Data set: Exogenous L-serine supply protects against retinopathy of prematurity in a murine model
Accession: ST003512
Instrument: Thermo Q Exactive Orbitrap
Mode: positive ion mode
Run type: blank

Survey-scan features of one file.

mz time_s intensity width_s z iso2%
229.1427 665 6.7e3 139 - -
179.0631 665 6.5e3 11 - -
174.0380 665 6.2e3 16 - -
115.0866 665 5.9e3 18 - -
96.0114 665 5.7e3 16 - -
150.1120 665 5.6e3 26 - -
189.1591 666 6.1e3 8 - -
266.0737 666 5.6e3 11 - -
257.1849 668 3.1e4 14 - -
233.0623 668 8.0e3 144 - -
285.0067 669 1.0e4 141 - -
259.1894 669 6.8e3 21 - -
532.4377 669 6.5e3 43 - -
106.0518 669 6.3e3 15 - -
170.1534 669 6.2e3 17 - -
150.0545 669 6.0e3 40 - -
179.9773 669 5.9e3 26 - -
263.0728 669 5.8e3 21 - -
279.1007 669 5.5e3 10 - -
219.0466 670 1.9e4 520 - -
78.9561 670 1.3e4 173 - -
89.0552 673 1.4e4 10 - -
192.0236 673 1.2e4 15 - -
136.0634 673 1.1e4 10 - -
142.0860 673 6.5e3 36 - -
282.0467 674 1.1e4 203 - -
323.0004 674 9.8e3 95 - -
195.0022 674 6.7e3 11 - -
129.0544 674 6.3e3 23 - -
391.2831 674 5.9e3 19 - -
252.9963 674 5.9e3 28 - -
265.0025 674 5.7e3 22 - -
229.0674 676 1.4e4 25 - -
274.1863 676 8.6e3 115 - -
264.9537 676 7.2e3 137 - -
213.0725 676 6.7e3 69 - -
177.0570 676 5.6e3 33 - -
222.0241 676 5.5e3 19 - -
122.1060 677 8.2e3 19 - -
343.1301 677 6.8e3 14 - -
136.9494 677 6.1e3 77 - -
152.1065 677 6.0e3 50 - -
240.0038 677 5.5e3 40 - -
139.0549 679 2.2e4 22 - -
178.0080 679 1.9e4 23 - -
126.0218 679 1.6e4 18 - -
88.4582 679 6.0e3 77 - -
120.1019 680 1.8e4 16 - -
78.3577 680 7.6e3 168 - -
148.0034 680 6.3e3 11 - -
198.1229 681 3.4e4 211 - -
378.1858 683 7.6e3 47 - -
279.1005 683 6.0e3 26 - -
282.0508 683 5.5e3 50 - -
194.1168 684 2.8e4 14 - -
175.1184 684 2.5e4 158 - -
146.1648 684 8.6e3 77 - -
112.0758 684 7.4e3 82 - -
416.3720 684 6.5e3 44 - -
276.1068 684 6.1e3 100 - -
221.8622 685 5.6e3 22 - -
212.0423 687 1.9e4 12 - -
138.0658 687 5.7e3 11 - -
132.0765 688 1.9e4 17 - -
297.0212 688 1.8e4 203 - -
283.0441 688 8.0e3 198 - -
123.1167 690 1.1e4 39 - -
137.0455 690 9.8e3 23 - -
194.1016 690 7.3e3 101 - -
245.1851 690 7.1e3 18 - -
96.0114 690 7.0e3 59 - -
372.1492 690 6.8e3 27 - -
212.0941 690 6.5e3 70 - -
199.9898 691 7.7e3 22 - -
224.0440 691 6.4e3 57 - -
359.0244 691 6.3e3 15 - -
111.1169 691 5.8e3 58 - -
248.1111 691 5.7e3 15 - -
184.0598 691 5.5e3 23 - -
294.9715 692 7.4e3 88 - -
183.0185 692 6.8e3 21 - -
78.0676 694 2.7e4 12 - -
107.0656 694 1.8e4 14 - -
88.0397 694 1.5e4 11 - -
285.1466 694 6.9e3 73 - -
276.9198 694 6.5e3 24 - -
316.2835 694 6.4e3 32 - -
129.0544 694 6.3e3 12 - -
216.0347 694 6.1e3 30 - -
129.0656 694 5.5e3 6 - -
102.0552 695 2.3e4 22 - -
270.3145 695 6.6e3 43 - -
142.0496 695 6.2e3 93 - -
299.2570 695 5.9e3 36 - -
169.0393 696 7.6e3 10 - -
428.0356 698 2.6e4 22 - -
140.9587 698 1.0e4 196 - -
110.0602 698 7.4e3 47 - -
274.8928 698 7.3e3 80 - -
112.0951 698 6.6e3 14 - -
264.0363 698 6.6e3 11 - -
338.8688 698 6.5e3 10 - -
139.0263 698 6.4e3 28 - -
78.9847 698 5.9e3 40 - -
231.0462 699 1.7e4 203 - -
450.0172 699 1.0e4 26 - -
225.0936 699 8.7e3 235 - -
158.1647 699 7.1e3 58 - -
178.9920 699 6.3e3 10 - -
127.1228 701 5.7e3 40 - -
145.0137 702 3.8e4 21 - -
161.1837 702 1.1e4 118 - -
74.1084 702 8.1e3 183 - -
75.0558 702 6.4e3 134 - -
177.1268 702 5.5e3 58 - -
132.0653 703 4.3e4 13 - -
144.9272 703 3.5e4 195 - -
365.0473 703 1.2e4 64 - -
202.9208 703 9.8e3 68 - -
72.0449 703 6.2e3 36 - -
162.9285 705 1.2e4 37 - -
275.9269 705 1.1e4 40 - -
106.1027 705 6.5e3 14 - -
433.3300 705 6.2e3 64 - -
160.0963 705 6.2e3 18 - -
113.0346 705 6.1e3 18 - -
147.1123 705 6.0e3 50 - -
183.0980 706 2.8e4 74 - -
286.0407 706 1.2e4 167 - -
107.0857 706 6.7e3 36 - -
101.0348 706 5.9e3 15 - -
122.0574 708 7.6e3 17 - -
141.0506 708 6.8e3 55 - -
144.9507 709 3.6e4 11 - -
171.1122 709 1.1e4 19 - -
447.3458 709 5.7e3 24 - -
167.0251 709 5.6e3 11 - -
263.0816 710 3.2e4 81 - -
126.1276 710 2.1e4 133 - -
96.9576 710 2.0e4 111 - -
114.0550 710 1.8e4 83 - -
145.1331 710 9.6e3 481 - -
124.1119 710 7.7e3 133 - -
300.8840 710 6.9e3 138 - -
160.9009 710 6.2e3 36 - -
97.0287 712 9.3e3 32 - -
106.0522 712 7.5e3 11 - -
294.9716 712 7.0e3 25 - -
399.3458 712 6.1e3 24 - -
299.9632 713 7.8e3 95 - -
126.0742 713 6.6e3 35 - -
152.0913 713 6.6e3 77 - -
156.9613 713 5.9e3 46 - -
73.0653 713 5.9e3 51 - -
150.1121 713 5.6e3 10 - -
218.9356 714 2.0e4 142 - -
134.1173 714 8.4e3 79 - -
172.1690 714 8.0e3 58 - -
143.1540 716 9.7e3 122 - -
151.0112 716 7.0e3 124 - -
184.1802 716 6.8e3 141 - -
136.9495 716 6.5e3 35 - -
174.0381 716 5.8e3 17 - -
348.2453 716 5.6e3 10 - -
420.3175 717 8.7e3 317 - -
168.9455 717 5.5e3 36 - -
118.1227 719 7.2e3 15 - -
231.0651 719 6.2e3 42 - -
284.3301 720 7.7e3 40 - -
474.8923 720 6.4e3 25 - -
138.0578 721 4.0e4 231 - -
94.0624 721 3.4e4 11 - -
277.9813 721 7.3e3 118 - -
138.0910 721 7.2e3 277 - -
241.0307 723 9.2e3 90 - -
212.0941 723 6.1e3 33 - -
100.0508 723 6.0e3 31 - -
144.9498 724 3.9e4 21 - -
89.1077 724 2.7e4 146 - -
88.1125 724 2.4e4 482 - -
137.9835 724 1.3e4 86 - -
94.0654 724 7.5e3 101 - -
283.0181 724 7.5e3 10 - -
183.1009 724 5.6e3 12 - -
105.1024 726 7.8e3 97 - -
83.0860 726 7.1e3 28 - -
196.9538 726 6.8e3 29 - -
78.3571 726 6.5e3 40 - -
225.1953 726 6.0e3 88 - -
82.0656 726 6.0e3 43 - -
226.0909 726 5.6e3 12 - -
169.0579 727 3.1e4 10 - -
153.0905 727 6.0e3 41 - -
252.9963 728 7.3e3 54 - -
324.0581 728 6.9e3 11 - -
126.0743 728 6.4e3 31 - -
155.0423 730 2.1e4 10 - -
360.1487 730 1.4e4 14 - -
202.1906 730 1.1e4 166 - -
168.0287 730 6.3e3 65 - -
